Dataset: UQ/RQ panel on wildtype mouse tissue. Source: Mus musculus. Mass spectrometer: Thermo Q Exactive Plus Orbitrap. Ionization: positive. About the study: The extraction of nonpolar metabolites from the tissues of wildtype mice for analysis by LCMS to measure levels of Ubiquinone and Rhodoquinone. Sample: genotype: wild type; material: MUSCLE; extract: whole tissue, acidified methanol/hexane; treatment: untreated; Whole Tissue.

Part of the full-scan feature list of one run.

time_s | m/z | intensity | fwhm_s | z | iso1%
39 | 791.562 | 4.9e4 | 17 | - | -
42 | 657.363 | 5.2e4 | 1 | 1 | 34
42 | 663.454 | 2.7e5 | 1 | 1 | 52
42 | 680.483 | 6.2e4 | 1 | 1 | 51
43 | 627.536 | 7.5e4 | 138 | - | -
43 | 904.592 | 4.9e4 | 35 | - | -
50 | 884.596 | 5.7e4 | 2 | 1 | 44
51 | 840.569 | 1.2e5 | 2 | 1 | 44
53 | 796.552 | 1.7e5 | 2 | 1 | 51
53 | 789.469 | 5.8e4 | 2 | - | -
53 | 768.540 | 9.8e5 | 1 | 1 | 49
53 | 773.495 | 2.9e5 | 2 | 1 | 47
53 | 751.513 | 2.8e5 | 1 | - | -
53 | 752.517 | 3.1e5 | 2 | 1 | 35
55 | 708.491 | 2.9e5 | 2 | 1 | 43
56 | 641.367 | 5.4e4 | 4 | 1 | 38
57 | 685.391 | 4.6e4 | 3 | - | -
57 | 664.464 | 3.9e5 | 2 | 1 | 37
58 | 620.438 | 3.8e5 | 2 | 1 | 36
60 | 663.455 | 1.3e5 | 3 | - | -
72 | 663.455 | 1.8e5 | 4 | 1 | 57
74 | 641.367 | 1.5e5 | 1 | 1 | 33
74 | 685.392 | 1.3e5 | 1 | 1 | 39
74 | 729.421 | 9.9e4 | 1 | 1 | 40
74 | 773.446 | 6.6e4 | 1 | - | -
74 | 625.395 | 5.6e4 | 1 | 1 | 28
74 | 817.468 | 4.4e4 | 1 | - | -
79 | 641.367 | 6.6e4 | 4 | 1 | 36
79 | 685.392 | 6.5e4 | 4 | 1 | 34
79 | 729.420 | 4.6e4 | 4 | 1 | 43
81 | 792.556 | 3.2e5 | 78 | 1 | 48
89 | 641.367 | 1.6e5 | 1 | 1 | 35
89 | 685.391 | 1.3e5 | 1 | 1 | 38
89 | 729.419 | 9.6e4 | 1 | 1 | 40
89 | 773.445 | 6.7e4 | 1 | - | -
89 | 625.395 | 4.9e4 | 1 | 1 | 37
89 | 708.502 | 4.7e4 | 2 | 1 | 33
89 | 663.455 | 2.1e5 | 2 | 1 | 57
91 | 641.367 | 2.5e5 | 1 | 1 | 36
91 | 685.392 | 2.1e5 | 1 | 1 | 37
91 | 729.419 | 1.5e5 | 1 | 1 | 40
91 | 773.446 | 1.0e5 | 1 | - | -
91 | 701.410 | 7.5e4 | 1 | - | -
91 | 625.396 | 7.3e4 | 1 | 1 | 44
91 | 817.468 | 6.5e4 | 1 | - | -
91 | 669.420 | 6.2e4 | 1 | - | -
91 | 603.534 | 5.6e4 | 4 | 1 | 47
91 | 620.439 | 5.2e4 | 1 | - | -
91 | 713.447 | 4.9e4 | 1 | - | -
91 | 601.525 | 4.7e4 | 2 | 1 | 35
100 | 663.455 | 1.3e5 | 2 | 1 | 56
106 | 641.368 | 5.6e4 | 2 | 1 | 32
111 | 663.455 | 2.9e5 | 3 | 1 | 48
111 | 680.483 | 5.1e4 | 2 | 1 | 48
122 | 641.367 | 2.2e5 | 1 | - | -
122 | 685.392 | 1.8e5 | 1 | 1 | 38
122 | 729.420 | 1.4e5 | 1 | 1 | 38
122 | 773.445 | 9.7e4 | 1 | - | -
122 | 625.394 | 6.3e4 | 1 | 1 | 36
122 | 669.421 | 5.6e4 | 1 | 1 | 41
122 | 701.409 | 5.4e4 | 1 | 1 | 49
122 | 642.371 | 6.9e4 | 1 | - | -
122 | 817.468 | 5.4e4 | 1 | - | -
128 | 663.455 | 1.6e5 | 5 | 1 | 60
131 | 768.556 | 4.5e4 | 86 | - | -
141 | 663.455 | 2.1e5 | 5 | 1 | 50
151 | 641.368 | 1.6e5 | 1 | 1 | 36
151 | 685.392 | 1.3e5 | 1 | 1 | 42
151 | 729.419 | 1.1e5 | 1 | 1 | 35
151 | 773.446 | 7.5e4 | 1 | 1 | 39
151 | 625.393 | 5.4e4 | 1 | 1 | 37
151 | 701.409 | 4.8e4 | 1 | 1 | 41
154 | 663.455 | 1.1e5 | 3 | 1 | 63
161 | 641.367 | 4.3e5 | 1 | 1 | 36
161 | 685.393 | 3.8e5 | 1 | 1 | 39
161 | 729.420 | 2.9e5 | 1 | 1 | 39
161 | 773.446 | 2.0e5 | 1 | 1 | 42
161 | 625.394 | 1.4e5 | 1 | 1 | 35
161 | 817.470 | 1.2e5 | 1 | - | -
161 | 669.421 | 1.1e5 | 1 | 1 | 38
161 | 701.410 | 1.0e5 | 1 | 1 | 38
161 | 713.447 | 8.3e4 | 1 | 1 | 38
161 | 620.439 | 7.3e4 | 1 | - | -
161 | 757.469 | 6.9e4 | 1 | - | -
161 | 861.499 | 6.4e4 | 1 | - | -
161 | 665.463 | 4.7e4 | 1 | - | -
161 | 601.522 | 4.5e4 | 1 | - | -
165 | 663.455 | 1.8e5 | 4 | - | -
166 | 641.367 | 2.4e5 | 1 | 1 | 37
166 | 685.392 | 2.0e5 | 1 | 1 | 43
166 | 729.420 | 1.6e5 | 1 | 1 | 39
166 | 664.459 | 1.2e5 | 5 | - | -
166 | 773.444 | 1.1e5 | 1 | 1 | 44
166 | 625.394 | 7.8e4 | 1 | 1 | 34
166 | 701.409 | 7.3e4 | 1 | 1 | 43
166 | 669.419 | 6.8e4 | 1 | 1 | 37
166 | 817.468 | 6.7e4 | 1 | 1 | 49
166 | 713.447 | 5.6e4 | 1 | 1 | 37
166 | 603.534 | 5.4e4 | 5 | 1 | 45
166 | 708.502 | 4.8e4 | 5 | - | -
166 | 861.498 | 4.5e4 | 2 | - | -
177 | 641.368 | 1.2e5 | 1 | 1 | 39
177 | 685.392 | 1.1e5 | 1 | 1 | 35
177 | 729.420 | 8.8e4 | 1 | 1 | 40
177 | 773.445 | 5.6e4 | 1 | 1 | 41
177 | 625.395 | 4.9e4 | 1 | - | -
180 | 663.455 | 2.3e5 | 5 | 1 | 53
192 | 663.455 | 1.5e5 | 9 | 1 | 54
198 | 641.367 | 4.8e4 | 10 | 1 | 34
198 | 685.391 | 4.6e4 | 9 | 1 | 36
217 | 663.455 | 1.2e5 | 5 | 1 | 57
230 | 663.455 | 1.3e5 | 4 | - | -
238 | 815.699 | 6.7e4 | 19 | - | -
239 | 836.532 | 5.6e4 | 15 | 1 | 56
239 | 790.557 | 1.3e5 | 191 | 1 | 50
239 | 835.603 | 5.4e4 | 14 | - | -
240 | 807.574 | 7.5e4 | 18 | - | -
240 | 766.551 | 7.2e4 | 15 | 1 | 43
240 | 762.502 | 4.6e4 | 7 | 1 | 57
241 | 834.602 | 9.8e4 | 17 | - | -
241 | 794.570 | 7.2e4 | 18 | 1 | 56
242 | 762.599 | 5.3e4 | 10 | - | -
242 | 806.571 | 1.5e5 | 18 | - | -
243 | 788.631 | 9.8e4 | 10 | 1 | 52
243 | 808.584 | 6.5e4 | 20 | - | -
243 | 810.598 | 5.1e4 | 16 | 1 | 58
243 | 734.572 | 1.5e5 | 15 | - | -
243 | 872.724 | 5.5e4 | 9 | - | -
244 | 761.591 | 9.7e4 | 16 | - | -
244 | 782.570 | 7.4e4 | 20 | - | -
245 | 758.585 | 7.4e4 | 17 | - | -
245 | 840.537 | 5.2e4 | 3 | 1 | 51
245 | 628.196 | 7.1e5 | 2 | 1 | 58
245 | 812.508 | 1.7e5 | 10 | 1 | 56
245 | 788.617 | 8.6e4 | 4 | 1 | 48
245 | 735.579 | 7.3e4 | 12 | - | -
245 | 788.511 | 6.5e4 | 4 | - | -
246 | 601.525 | 3.0e5 | 7 | 1 | 42
246 | 760.587 | 2.1e5 | 20 | - | -
246 | 786.605 | 7.8e4 | 31 | - | -
246 | 762.613 | 5.9e4 | 6 | 1 | 31
247 | 603.537 | 3.5e5 | 9 | 1 | 36
247 | 632.640 | 1.6e5 | 119 | 1 | 42
247 | 871.744 | 9.1e4 | 6 | 1 | 87
247 | 855.755 | 8.8e4 | 6 | 1 | 61
247 | 857.774 | 7.7e4 | 5 | - | -
247 | 617.527 | 6.2e4 | 4 | - | -
247 | 873.765 | 5.7e4 | 9 | - | -
247 | 899.786 | 4.9e4 | 7 | 1 | 77
247 | 615.487 | 4.8e4 | 24 | - | -
247 | 883.765 | 4.6e4 | 6 | - | -
247 | 631.639 | 5.6e4 | 9 | - | -
247 | 647.453 | 5.4e4 | 6 | - | -
248 | 732.549 | 7.0e4 | 40 | - | -
248 | 853.743 | 4.7e4 | 6 | - | -
248 | 691.465 | 4.5e4 | 7 | - | -
248 | 845.502 | 4.5e4 | 6 | - | -
249 | 937.742 | 5.2e4 | 6 | - | -
250 | 773.441 | 2.8e5 | 34 | - | -
250 | 817.459 | 1.9e5 | 28 | 1 | 41
250 | 630.622 | 1.7e5 | 37 | - | -
250 | 861.481 | 8.8e4 | 14 | - | -
250 | 672.528 | 8.1e4 | 20 | - | -
250 | 679.457 | 6.3e4 | 10 | - | -
250 | 758.474 | 6.2e4 | 22 | - | -
250 | 730.559 | 5.9e4 | 40 | - | -
250 | 716.554 | 5.4e4 | 30 | - | -
250 | 614.481 | 5.4e4 | 24 | - | -
250 | 774.582 | 4.8e4 | 28 | - | -
250 | 845.524 | 4.5e4 | 25 | - | -
251 | 757.460 | 1.5e5 | 27 | - | -
251 | 678.478 | 1.0e5 | 103 | - | -
251 | 628.496 | 8.4e4 | 18 | - | -
251 | 687.384 | 7.4e4 | 26 | - | -
251 | 642.509 | 7.1e4 | 11 | - | -
251 | 688.520 | 6.3e4 | 26 | - | -
251 | 699.408 | 5.7e4 | 27 | - | -
251 | 686.534 | 5.5e4 | 17 | - | -
251 | 744.582 | 5.3e4 | 10 | - | -
251 | 766.519 | 5.1e4 | 26 | - | -
251 | 649.442 | 6.8e4 | 10 | - | -
251 | 934.575 | 5.6e4 | 6 | 1 | 41
252 | 729.418 | 4.1e5 | 42 | - | -
252 | 774.448 | 1.2e5 | 27 | - | -
252 | 643.361 | 8.4e4 | 27 | - | -
252 | 856.513 | 6.1e4 | 10 | - | -
252 | 693.448 | 5.9e4 | 12 | - | -
252 | 700.547 | 5.5e4 | 10 | - | -
252 | 809.606 | 4.7e4 | 6 | - | -
253 | 677.494 | 9.7e4 | 8 | 2 | 48
253 | 603.453 | 9.6e4 | 12 | 1 | 34
253 | 619.439 | 9.4e4 | 13 | - | -
253 | 793.569 | 8.5e4 | 25 | - | -
253 | 706.523 | 7.8e4 | 13 | 2 | 67
253 | 731.422 | 6.7e4 | 27 | - | -
253 | 673.507 | 6.2e4 | 6 | - | -
253 | 914.760 | 5.8e4 | 3 | - | -
253 | 600.472 | 5.2e4 | 31 | - | -
253 | 612.504 | 4.8e4 | 14 | - | -
254 | 661.512 | 1.6e5 | 10 | - | -
